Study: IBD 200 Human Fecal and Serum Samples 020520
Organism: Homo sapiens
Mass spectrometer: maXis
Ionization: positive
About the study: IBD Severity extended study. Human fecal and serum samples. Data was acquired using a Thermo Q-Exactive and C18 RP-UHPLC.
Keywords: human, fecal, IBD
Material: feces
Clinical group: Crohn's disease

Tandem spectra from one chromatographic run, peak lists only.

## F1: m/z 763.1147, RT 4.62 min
Mass	760.754	745.413	397.246	298.165	254.142	243.148	232.128	221.138	210.115	199.123	188.101	177.111	175.088	166.088	155.097	146.093	144.075	133.084	131.068	117.088	89.058	87.043
Int.	0.09	0.07	0.10	0.09	0.10	0.08	0.26	0.26	0.25	0.11	0.37	0.66	0.14	0.25	0.08	0.07	0.27	1.00	0.08	0.07	0.40	0.08

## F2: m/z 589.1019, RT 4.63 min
Mass	587.548	587.298	232.118	221.128	210.106	199.115	188.095	177.103	168.098	166.081	155.091	146.086	144.070	134.082	133.079	124.074	117.085	102.062	89.055	87.039	80.051	73.025
Int.	0.12	0.13	0.09	0.16	0.11	0.07	0.15	0.54	0.09	0.23	0.21	0.16	0.22	0.07	1.00	0.36	0.06	0.30	0.65	0.11	0.12	0.08

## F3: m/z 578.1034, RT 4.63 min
Mass	576.541	254.130	221.127	210.107	199.115	188.093	177.103	168.099	166.082	155.091	146.086	144.070	134.083	133.079	131.063	124.074	117.085	102.062	89.055	87.040	80.050	73.025
Int.	0.07	0.04	0.11	0.07	0.07	0.12	0.49	0.07	0.13	0.20	0.17	0.13	0.05	1.00	0.08	0.36	0.05	0.27	0.56	0.11	0.16	0.09

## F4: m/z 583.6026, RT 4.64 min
Mass	393.192	254.130	232.118	221.127	210.105	199.116	188.093	177.103	175.086	168.098	166.082	155.091	146.087	144.070	134.082	133.079	124.074	117.085	102.062	89.055	87.040	80.050
Int.	0.06	0.09	0.13	0.20	0.11	0.07	0.25	0.62	0.07	0.11	0.36	0.14	0.20	0.32	0.08	1.00	0.39	0.06	0.28	0.61	0.11	0.17

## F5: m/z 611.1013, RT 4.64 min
Mass	609.564	609.312	607.806	603.799	276.144	254.131	235.783	232.118	221.128	210.106	188.094	177.103	168.098	166.082	155.093	146.086	144.069	133.079	124.075	102.063	89.055	87.040
Int.	0.87	0.74	0.10	0.09	0.11	0.22	0.13	0.29	0.20	0.45	0.51	0.58	0.08	0.67	0.10	0.12	0.67	1.00	0.27	0.17	0.67	0.09

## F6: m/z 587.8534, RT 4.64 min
Mass	232.119	221.128	210.106	199.115	188.094	178.105	177.103	175.087	168.098	166.082	155.091	146.086	144.069	134.082	133.079	131.062	124.074	102.063	89.055	87.040	80.051	73.025
Int.	0.09	0.15	0.06	0.08	0.15	0.05	0.50	0.06	0.08	0.17	0.21	0.20	0.17	0.07	1.00	0.07	0.35	0.31	0.57	0.11	0.13	0.07

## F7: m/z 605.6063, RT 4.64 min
Mass	589.054	254.131	235.782	232.118	221.127	210.106	199.115	188.093	177.103	175.084	168.099	166.082	155.091	146.087	144.069	133.079	124.074	102.062	89.055	87.039	80.050	73.025
Int.	0.08	0.15	0.08	0.17	0.24	0.18	0.07	0.30	0.58	0.07	0.10	0.38	0.14	0.18	0.42	1.00	0.27	0.20	0.59	0.10	0.09	0.06

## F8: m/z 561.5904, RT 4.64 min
Mass	481.238	435.204	375.179	221.126	210.104	199.083	188.092	178.108	177.103	168.096	166.080	155.092	146.084	144.069	133.079	124.074	117.085	102.062	89.055	87.039	80.049	73.024
Int.	0.12	0.10	0.09	0.12	0.14	0.09	0.30	0.10	0.58	0.17	0.31	0.15	0.26	0.26	1.00	0.46	0.23	0.44	0.92	0.09	0.15	0.10

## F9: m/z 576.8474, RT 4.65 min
Mass	232.118	221.130	210.105	199.115	188.094	177.103	175.086	168.097	166.082	155.091	146.086	144.070	134.081	133.079	131.063	124.074	117.083	102.062	89.055	87.040	80.050	73.025
Int.	0.10	0.10	0.08	0.07	0.09	0.62	0.05	0.10	0.16	0.20	0.24	0.17	0.09	1.00	0.07	0.41	0.04	0.34	0.57	0.09	0.18	0.08

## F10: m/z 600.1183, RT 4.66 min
Mass	265.151	254.130	232.119	221.127	210.105	199.115	188.093	178.106	177.103	168.098	166.081	155.091	146.086	144.070	134.082	133.079	131.064	124.074	102.062	89.055	87.039	80.050
Int.	0.05	0.06	0.05	0.20	0.10	0.11	0.10	0.05	0.51	0.12	0.13	0.22	0.19	0.13	0.07	1.00	0.07	0.29	0.24	0.49	0.08	0.10

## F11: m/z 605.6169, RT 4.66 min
Mass	393.190	265.152	254.129	232.118	221.128	210.106	199.115	188.094	177.103	175.085	168.098	166.081	155.090	146.086	144.069	133.079	131.063	124.074	102.062	89.055	87.040	80.050
Int.	0.05	0.08	0.10	0.12	0.20	0.15	0.09	0.30	0.63	0.06	0.07	0.29	0.15	0.21	0.35	1.00	0.06	0.34	0.24	0.52	0.07	0.12

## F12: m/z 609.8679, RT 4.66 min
Mass	265.150	232.117	221.128	210.106	199.115	188.094	177.103	168.099	166.081	155.091	146.086	144.069	134.082	133.079	131.063	124.074	117.085	102.062	89.055	87.040	80.051	73.025
Int.	0.06	0.06	0.19	0.06	0.10	0.10	0.58	0.09	0.14	0.21	0.26	0.12	0.06	1.00	0.06	0.37	0.05	0.34	0.53	0.10	0.12	0.07

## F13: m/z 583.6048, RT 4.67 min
Mass	581.637	581.302	569.288	393.190	232.115	221.127	210.104	199.117	188.096	177.104	166.081	155.092	149.078	146.088	144.070	133.079	124.074	117.085	102.062	89.055	87.040	80.050
Int.	0.18	0.28	0.08	0.09	0.16	0.11	0.10	0.12	0.26	0.57	0.26	0.23	0.08	0.41	0.29	1.00	0.60	0.08	0.40	0.50	0.19	0.16

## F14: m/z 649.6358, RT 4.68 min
Mass	554.256	265.163	254.146	235.796	232.132	221.141	210.119	199.127	188.105	177.114	175.096	168.108	166.091	155.100	146.095	144.078	133.087	124.082	102.068	89.061	87.045	80.055
Int.	0.11	0.07	0.15	0.07	0.20	0.23	0.22	0.10	0.32	0.62	0.08	0.10	0.39	0.19	0.19	0.35	1.00	0.31	0.20	0.54	0.10	0.09

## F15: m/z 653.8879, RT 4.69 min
Mass	265.169	254.146	232.133	221.141	210.119	199.128	188.105	177.114	175.097	168.109	166.091	155.100	146.095	144.078	133.087	131.071	124.082	117.092	102.068	89.061	87.045	80.056
Int.	0.08	0.07	0.10	0.21	0.13	0.11	0.21	0.62	0.08	0.10	0.23	0.19	0.18	0.23	1.00	0.08	0.31	0.07	0.23	0.50	0.10	0.08

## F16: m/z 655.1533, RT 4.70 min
Mass	265.172	254.149	243.158	232.135	221.144	210.121	199.130	188.108	177.116	168.111	166.093	155.103	146.097	144.080	133.089	131.073	124.083	117.094	102.070	89.062	87.046	80.056
Int.	0.06	0.05	0.05	0.06	0.22	0.07	0.11	0.11	0.58	0.09	0.13	0.22	0.20	0.11	1.00	0.06	0.32	0.06	0.22	0.45	0.09	0.09

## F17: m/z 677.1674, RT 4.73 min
Mass	265.169	232.133	221.142	210.119	199.128	190.122	188.106	177.114	175.098	168.109	166.092	155.101	146.095	144.079	133.087	131.072	124.082	117.092	102.069	89.061	87.045	80.056
Int.	0.09	0.06	0.23	0.08	0.13	0.06	0.11	0.62	0.07	0.12	0.11	0.21	0.22	0.09	1.00	0.06	0.34	0.08	0.21	0.49	0.10	0.09

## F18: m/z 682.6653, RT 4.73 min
Mass	265.167	254.147	232.133	221.141	210.119	199.129	188.105	177.115	175.099	168.109	166.092	155.101	146.096	144.079	133.087	131.071	124.082	117.092	102.068	89.061	87.045	80.056
Int.	0.08	0.15	0.12	0.25	0.20	0.13	0.28	0.60	0.08	0.11	0.31	0.19	0.22	0.28	1.00	0.08	0.28	0.09	0.26	0.50	0.11	0.07

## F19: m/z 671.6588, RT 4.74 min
Mass	265.168	254.146	243.153	232.133	221.141	210.119	199.127	190.122	188.106	177.114	168.109	166.092	155.101	146.095	144.079	133.087	124.082	117.092	102.069	89.061	87.045	80.056
Int.	0.07	0.11	0.07	0.12	0.26	0.18	0.15	0.09	0.22	0.73	0.13	0.38	0.25	0.28	0.31	1.00	0.37	0.07	0.27	0.53	0.10	0.13

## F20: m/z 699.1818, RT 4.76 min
Mass	265.170	243.156	221.142	210.120	199.128	190.122	188.105	177.114	175.099	168.109	166.092	155.100	146.095	144.078	133.087	131.071	124.082	102.068	89.061	87.045	80.056	73.030
Int.	0.08	0.07	0.25	0.06	0.14	0.06	0.06	0.66	0.07	0.14	0.10	0.26	0.21	0.09	1.00	0.06	0.30	0.24	0.44	0.11	0.10	0.07

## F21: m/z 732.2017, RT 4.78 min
Mass	265.172	243.160	221.145	210.123	199.131	188.109	177.117	175.102	168.112	166.095	155.104	146.098	144.081	134.093	133.089	131.074	124.084	117.094	102.071	89.063	87.047	80.056
Int.	0.10	0.10	0.29	0.07	0.14	0.07	0.67	0.09	0.14	0.09	0.24	0.20	0.08	0.08	1.00	0.07	0.26	0.08	0.21	0.38	0.09	0.07

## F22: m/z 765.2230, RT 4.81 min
Mass	309.198	265.171	243.156	221.143	210.121	199.129	190.124	188.107	177.116	175.099	168.109	166.093	155.101	146.096	144.079	133.088	131.072	124.083	117.093	102.070	89.061	87.045
Int.	0.06	0.12	0.10	0.29	0.09	0.19	0.09	0.11	0.71	0.11	0.13	0.12	0.26	0.24	0.07	1.00	0.08	0.27	0.09	0.18	0.44	0.10

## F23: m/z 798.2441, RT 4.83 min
Mass	309.189	265.162	243.149	232.128	221.136	199.123	190.118	188.101	177.110	175.093	168.104	166.087	155.097	146.091	144.075	133.084	131.069	124.079	117.089	102.066	89.059	87.043
Int.	0.09	0.15	0.16	0.07	0.32	0.18	0.09	0.08	0.66	0.09	0.15	0.11	0.22	0.22	0.09	1.00	0.08	0.22	0.09	0.15	0.42	0.11

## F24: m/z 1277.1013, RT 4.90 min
Mass	1275.383	1275.027	1274.701	1274.354	1273.715	1269.365	1255.710	934.526	892.503	793.455	705.414	661.375	529.322	485.267	441.263	397.227	353.201	309.173	265.151	177.105	133.080	89.056
Int.	0.51	1.00	0.49	0.21	0.12	0.11	0.12	0.10	0.09	0.10	0.15	0.11	0.10	0.12	0.09	0.19	0.15	0.14	0.21	0.45	0.39	0.22

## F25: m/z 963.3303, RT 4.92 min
Mass	353.201	309.174	265.151	243.142	232.118	221.128	210.106	199.115	188.092	177.103	168.098	161.108	155.093	146.088	144.069	133.079	131.063	124.075	117.084	102.062	89.055	87.041
Int.	0.11	0.13	0.27	0.21	0.19	0.54	0.12	0.24	0.15	0.76	0.10	0.10	0.09	0.11	0.10	1.00	0.14	0.13	0.16	0.09	0.46	0.17

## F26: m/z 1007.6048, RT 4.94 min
Mass	573.326	441.253	397.232	353.205	309.185	276.147	265.154	254.139	243.141	222.138	221.130	210.109	199.116	177.105	161.113	146.085	133.080	124.076	117.085	102.064	89.055	87.043
Int.	0.08	0.09	0.14	0.10	0.18	0.12	0.11	0.11	0.32	0.09	0.30	0.21	0.23	0.78	0.11	0.09	1.00	0.24	0.21	0.13	0.29	0.12

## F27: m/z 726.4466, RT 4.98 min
Mass	265.159	232.128	221.138	210.115	199.125	190.118	188.102	177.110	175.092	168.104	166.088	155.098	146.091	144.075	133.085	131.069	124.079	117.090	102.066	89.058	87.043	80.054
Int.	0.15	0.12	0.27	0.16	0.14	0.11	0.20	0.68	0.08	0.17	0.26	0.23	0.22	0.18	1.00	0.09	0.36	0.18	0.32	0.60	0.14	0.09

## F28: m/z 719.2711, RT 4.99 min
Mass	437.240	283.177	254.141	232.128	221.137	210.115	199.124	188.102	177.110	175.093	168.106	166.086	146.092	144.076	134.088	133.085	124.079	102.066	89.059	87.043	80.054	73.029
Int.	0.06	0.06	0.07	0.06	0.15	0.10	0.06	0.13	0.45	0.07	0.07	0.19	0.17	0.21	0.12	1.00	0.44	0.35	0.61	0.24	0.11	0.14

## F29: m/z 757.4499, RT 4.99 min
Mass	265.146	254.141	243.151	232.129	221.137	210.115	199.122	190.119	188.102	177.110	175.094	168.105	166.089	155.096	146.092	144.075	134.086	133.084	124.079	117.090	102.067	89.058
Int.	0.07	0.15	0.11	0.12	0.25	0.18	0.13	0.10	0.19	0.49	0.11	0.08	0.16	0.23	0.18	0.22	0.09	1.00	0.25	0.11	0.17	0.42

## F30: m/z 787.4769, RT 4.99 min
Mass	309.193	265.160	245.136	243.151	221.136	219.120	212.131	210.113	199.126	188.104	177.111	168.104	166.088	155.096	146.092	144.073	133.084	124.081	117.090	102.066	89.058	80.054
Int.	0.11	0.15	0.11	0.10	0.23	0.11	0.15	0.16	0.20	0.28	0.70	0.19	0.26	0.19	0.39	0.09	1.00	0.36	0.11	0.13	0.39	0.11

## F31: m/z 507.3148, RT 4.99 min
Mass	437.237	254.139	233.066	221.138	214.107	210.113	190.120	188.101	177.111	175.086	166.090	161.064	155.096	146.093	144.073	137.062	133.084	124.079	102.066	89.059	80.054	73.028
Int.	0.15	0.07	0.13	0.22	0.10	0.09	0.10	0.24	0.58	0.20	0.25	0.08	0.13	0.33	0.14	0.14	1.00	0.29	0.43	0.71	0.27	0.25

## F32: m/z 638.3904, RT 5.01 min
Mass	254.140	232.127	221.136	210.115	199.123	190.118	188.102	177.110	168.104	166.089	155.098	146.092	144.075	133.084	131.068	124.079	117.090	102.066	89.059	87.043	80.054	73.028
Int.	0.09	0.12	0.16	0.15	0.06	0.09	0.24	0.54	0.13	0.22	0.13	0.29	0.25	1.00	0.08	0.40	0.07	0.37	0.63	0.11	0.12	0.08

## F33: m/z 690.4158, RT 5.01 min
Mass	265.161	254.141	243.149	232.128	221.137	210.115	199.122	190.117	188.102	177.110	168.106	166.088	155.097	146.092	144.075	133.084	124.079	102.067	89.059	87.042	80.053	73.028
Int.	0.10	0.10	0.11	0.17	0.23	0.14	0.17	0.10	0.22	0.59	0.13	0.27	0.17	0.36	0.24	1.00	0.34	0.47	0.49	0.17	0.12	0.09

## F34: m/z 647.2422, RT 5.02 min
Mass	437.231	254.143	232.130	221.138	210.113	188.102	177.111	168.105	166.087	155.096	146.092	144.074	133.084	124.078	117.089	113.057	102.066	89.059	87.043	80.054	73.064	73.028
Int.	0.07	0.07	0.06	0.15	0.11	0.15	0.52	0.14	0.22	0.07	0.19	0.32	1.00	0.44	0.08	0.10	0.43	0.90	0.18	0.24	0.07	0.22

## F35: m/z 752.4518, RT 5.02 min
Mass	309.184	265.164	232.130	221.138	212.131	210.115	199.124	190.120	188.102	177.112	168.105	166.090	155.096	146.092	144.075	133.084	131.069	124.079	117.090	102.068	89.058	87.043
Int.	0.10	0.14	0.13	0.24	0.16	0.19	0.21	0.11	0.21	0.69	0.22	0.25	0.26	0.20	0.18	1.00	0.19	0.34	0.10	0.14	0.57	0.13

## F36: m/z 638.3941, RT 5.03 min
Mass	265.144	232.128	221.134	210.115	199.122	190.118	188.101	177.111	168.105	166.088	155.097	146.091	144.075	133.084	131.068	124.079	117.089	102.066	89.058	87.043	80.054	73.028
Int.	0.06	0.13	0.12	0.12	0.07	0.06	0.14	0.42	0.10	0.21	0.16	0.18	0.23	1.00	0.06	0.43	0.13	0.36	0.63	0.20	0.15	0.09

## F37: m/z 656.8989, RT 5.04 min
Mass	569.313	393.205	254.144	221.137	210.114	190.115	188.102	177.110	175.088	168.105	166.088	155.097	146.091	144.075	133.084	124.079	102.066	89.059	87.043	80.054	73.065	73.028
Int.	0.06	0.06	0.08	0.10	0.06	0.06	0.15	0.40	0.06	0.12	0.18	0.07	0.12	0.17	1.00	0.34	0.27	0.79	0.18	0.30	0.07	0.13

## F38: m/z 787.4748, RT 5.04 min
Mass	265.162	254.140	243.149	235.793	232.129	221.136	212.129	210.116	199.123	190.119	177.111	168.105	166.090	155.097	146.093	144.075	133.084	124.079	117.090	102.066	89.058	87.042
Int.	0.16	0.12	0.15	0.10	0.20	0.41	0.14	0.15	0.12	0.21	0.78	0.14	0.19	0.33	0.20	0.13	1.00	0.44	0.10	0.15	0.40	0.19

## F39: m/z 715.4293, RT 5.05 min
Mass	265.164	254.142	232.127	221.137	210.114	199.124	190.118	188.101	177.110	175.094	168.102	166.089	155.097	146.091	144.075	133.084	131.067	124.080	117.090	102.066	89.059	87.042
Int.	0.14	0.12	0.13	0.37	0.16	0.19	0.08	0.42	0.87	0.21	0.15	0.51	0.17	0.28	0.17	1.00	0.08	0.61	0.17	0.31	0.60	0.17

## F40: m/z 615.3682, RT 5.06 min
Mass	613.338	254.141	232.129	221.137	210.113	188.101	177.110	175.092	168.106	166.088	155.097	146.092	144.075	134.087	133.084	131.068	124.079	102.066	89.058	87.043	80.054	73.027
Int.	0.07	0.11	0.12	0.16	0.10	0.16	0.52	0.06	0.10	0.20	0.10	0.34	0.28	0.06	1.00	0.08	0.41	0.35	0.55	0.13	0.13	0.07

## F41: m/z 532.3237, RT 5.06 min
Mass	525.280	437.233	221.135	199.120	178.111	177.110	175.081	166.087	155.096	146.092	144.074	143.064	137.061	133.084	124.080	111.072	102.066	90.062	89.058	87.042	80.054	73.029
Int.	0.05	0.05	0.15	0.06	0.05	0.41	0.05	0.11	0.11	0.23	0.30	0.05	0.05	1.00	0.40	0.10	0.32	0.09	0.60	0.11	0.15	0.13

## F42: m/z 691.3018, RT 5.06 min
Mass	254.142	232.126	221.138	210.113	199.124	190.117	188.102	177.110	168.104	166.088	155.098	146.092	144.076	133.084	131.070	124.078	117.089	102.066	89.059	87.044	80.053	73.027
Int.	0.11	0.15	0.20	0.12	0.14	0.10	0.19	0.86	0.16	0.30	0.12	0.34	0.25	1.00	0.09	0.49	0.12	0.24	0.60	0.08	0.13	0.15

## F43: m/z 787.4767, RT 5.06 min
Mass	265.162	265.143	221.137	219.121	210.116	199.122	190.120	188.102	178.113	177.110	175.093	166.086	155.098	146.092	144.076	134.088	133.084	131.068	124.079	102.066	89.058	87.043
Int.	0.18	0.09	0.22	0.13	0.16	0.53	0.13	0.18	0.11	0.64	0.09	0.20	0.14	0.45	0.20	0.22	1.00	0.13	0.26	0.27	0.32	0.11

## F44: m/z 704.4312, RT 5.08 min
Mass	644.009	254.142	232.126	221.137	210.114	190.119	188.103	177.110	175.092	168.105	166.088	155.097	146.092	144.076	134.088	133.084	124.079	117.089	102.067	89.059	87.043	80.053
Int.	0.20	0.15	0.23	0.40	0.18	0.15	0.34	0.82	0.11	0.22	0.29	0.18	0.21	0.27	0.16	1.00	0.35	0.16	0.32	0.66	0.18	0.22

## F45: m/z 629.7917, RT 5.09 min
Mass	265.157	254.140	232.126	221.138	210.114	199.125	188.101	177.110	175.091	168.104	166.088	155.098	146.092	144.075	133.084	131.069	124.079	102.066	89.059	87.043	80.054	73.028
Int.	0.06	0.09	0.10	0.11	0.12	0.08	0.11	0.47	0.07	0.09	0.18	0.16	0.22	0.16	1.00	0.07	0.33	0.33	0.45	0.10	0.10	0.07

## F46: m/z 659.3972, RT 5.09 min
Mass	265.162	232.125	221.136	210.115	199.124	188.101	178.113	177.111	168.105	166.088	155.096	146.092	144.075	134.086	133.084	131.066	124.079	102.066	89.059	87.043	80.053	73.027
Int.	0.08	0.10	0.22	0.13	0.11	0.19	0.07	0.49	0.13	0.18	0.22	0.22	0.19	0.09	1.00	0.07	0.49	0.30	0.57	0.12	0.11	0.10

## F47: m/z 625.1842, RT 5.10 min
Mass	623.032	622.029	177.110	133.084	124.079	102.066	89.059
Int.	0.20	1.00	0.07	0.11	0.05	0.05	0.07

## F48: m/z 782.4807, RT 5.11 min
Mass	265.147	232.135	221.137	212.130	210.118	207.784	199.121	190.120	188.100	178.112	177.109	168.103	155.096	146.090	144.077	133.084	131.068	124.079	117.089	102.066	89.059	87.043
Int.	0.10	0.10	0.37	0.18	0.10	0.11	0.10	0.13	0.25	0.10	0.74	0.23	0.18	0.25	0.14	1.00	0.12	0.48	0.12	0.31	0.56	0.17

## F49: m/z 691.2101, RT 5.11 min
Mass	265.159	254.142	232.128	221.137	210.115	199.124	188.100	177.110	168.105	166.089	155.097	146.091	144.075	133.084	131.069	124.078	117.091	102.066	89.059	87.043	80.053	73.027
Int.	0.09	0.11	0.09	0.34	0.16	0.09	0.24	0.60	0.16	0.21	0.20	0.28	0.20	1.00	0.10	0.51	0.13	0.33	0.75	0.13	0.13	0.10

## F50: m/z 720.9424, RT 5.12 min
Mass	353.214	309.185	265.162	254.138	232.126	221.136	219.122	210.115	199.123	188.100	177.110	168.105	166.088	155.097	146.092	144.075	134.087	133.084	124.078	102.067	89.059	87.043
Int.	0.08	0.08	0.09	0.11	0.08	0.24	0.08	0.12	0.14	0.13	0.80	0.18	0.22	0.18	0.35	0.16	0.11	1.00	0.42	0.44	0.32	0.15

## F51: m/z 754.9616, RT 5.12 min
Mass	265.166	254.141	243.151	221.137	201.110	199.121	188.101	178.113	177.111	168.107	166.088	155.097	146.092	144.075	133.084	131.069	124.078	117.089	102.066	89.059	87.044	80.053
Int.	0.09	0.09	0.09	0.32	0.13	0.11	0.33	0.10	0.85	0.15	0.17	0.15	0.34	0.17	1.00	0.11	0.30	0.22	0.36	0.57	0.21	0.13

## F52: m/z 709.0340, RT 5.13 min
Mass	309.186	276.152	265.162	232.128	221.136	210.113	199.121	193.110	188.101	177.110	175.093	168.104	166.087	155.096	146.092	144.075	133.084	124.078	117.090	102.066	89.059	80.054
Int.	0.11	0.10	0.10	0.19	0.20	0.09	0.11	0.10	0.30	0.58	0.13	0.14	0.23	0.19	0.21	0.26	1.00	0.45	0.09	0.40	0.48	0.09

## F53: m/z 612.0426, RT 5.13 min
Mass	265.159	232.129	221.135	210.115	199.124	190.118	188.101	177.110	168.106	166.087	155.096	146.091	144.075	134.087	133.084	124.079	117.091	102.067	89.059	87.043	80.053	73.028
Int.	0.07	0.10	0.15	0.12	0.07	0.10	0.20	0.49	0.10	0.20	0.18	0.33	0.23	0.10	1.00	0.49	0.06	0.35	0.44	0.11	0.10	0.13

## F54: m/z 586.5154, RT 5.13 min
Mass	437.238	232.127	221.136	210.114	199.121	190.116	188.101	177.110	175.094	168.105	166.088	155.097	146.092	144.076	133.084	131.071	124.079	102.066	89.059	87.043	80.054	73.027
Int.	0.06	0.15	0.16	0.13	0.08	0.15	0.19	0.58	0.07	0.12	0.13	0.23	0.28	0.19	1.00	0.10	0.49	0.39	0.56	0.11	0.15	0.08

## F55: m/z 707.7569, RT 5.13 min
Mass	265.155	254.141	232.129	221.135	210.112	199.122	188.102	177.111	168.105	166.086	155.096	146.093	144.075	133.084	131.069	124.079	117.089	113.058	102.065	89.058	80.053	73.028
Int.	0.13	0.09	0.15	0.22	0.17	0.12	0.15	0.72	0.21	0.17	0.17	0.31	0.22	1.00	0.09	0.33	0.10	0.13	0.33	0.26	0.10	0.14

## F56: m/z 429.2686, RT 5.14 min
Mass	427.211	409.203	372.268	353.249	335.222	335.045	312.075	233.083	157.099
Int.	1.00	0.26	0.38	0.87	0.36	0.36	0.27	0.32	0.27

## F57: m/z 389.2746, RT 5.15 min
Mass	353.245	335.235	317.225	245.153	235.147	227.141	225.161	211.145	209.130	199.146	197.131	185.130	183.115	175.110	159.114	157.099	145.100	143.083	133.100	119.084	105.068	95.084
Int.	1.00	1.00	0.43	0.31	0.35	0.44	0.37	0.46	0.45	0.34	0.47	0.35	0.45	0.30	0.36	0.56	0.53	0.60	0.57	0.39	0.31	0.46

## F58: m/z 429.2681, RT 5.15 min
Mass	427.215	410.206	409.197	371.259	355.211	354.243	353.242	336.233	335.235	335.092	271.159	255.172	254.158	239.177	215.140	209.130	197.126	183.115	175.111	159.118	157.097	95.083
Int.	1.00	0.16	0.38	0.29	0.14	0.30	0.71	0.22	0.59	0.13	0.13	0.12	0.15	0.15	0.18	0.26	0.17	0.17	0.16	0.14	0.13	0.14

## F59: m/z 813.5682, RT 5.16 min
Mass	407.277	390.271	389.267	372.260	371.256	354.252	353.245	336.241	335.237	317.238	272.166	271.168	177.112	146.091	133.083	102.065	89.059
Int.	0.07	0.24	0.56	0.14	0.34	0.23	1.00	0.09	0.23	0.04	0.04	0.15	0.07	0.05	0.21	0.09	0.08

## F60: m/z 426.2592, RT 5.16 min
Mass	417.253	408.240	372.258	371.255	354.250	353.245	336.246	335.232	318.866	317.222	271.170	133.084
Int.	0.10	0.17	0.06	0.21	0.21	1.00	0.08	0.28	0.08	0.15	0.19	0.08

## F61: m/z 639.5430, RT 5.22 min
Mass	525.293	279.819	265.141	254.142	232.127	221.136	210.113	188.102	178.114	177.111	168.103	166.087	155.098	146.091	144.076	133.085	131.069	124.079	102.066	89.059	87.042	80.054
Int.	0.10	0.09	0.11	0.12	0.11	0.21	0.21	0.18	0.12	0.68	0.13	0.23	0.13	0.26	0.28	1.00	0.15	0.57	0.27	0.67	0.09	0.14

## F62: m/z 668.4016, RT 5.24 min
Mass	622.033	254.139	243.148	232.126	221.137	210.114	191.768	188.101	177.110	168.103	166.088	146.091	144.074	134.087	133.084	124.080	117.091	102.065	89.059	87.044	80.055	73.028
Int.	0.13	0.08	0.10	0.08	0.23	0.17	0.09	0.15	0.48	0.14	0.16	0.16	0.17	0.07	1.00	0.37	0.08	0.26	0.29	0.09	0.16	0.08

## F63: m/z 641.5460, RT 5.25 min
Mass	481.254	265.160	254.138	232.127	221.134	210.115	199.122	188.101	177.111	175.095	168.105	166.088	155.096	146.093	144.075	133.084	124.079	117.089	102.066	89.059	80.053	73.029
Int.	0.08	0.10	0.11	0.10	0.17	0.13	0.13	0.19	0.62	0.11	0.13	0.18	0.32	0.29	0.23	1.00	0.42	0.09	0.28	0.69	0.08	0.13
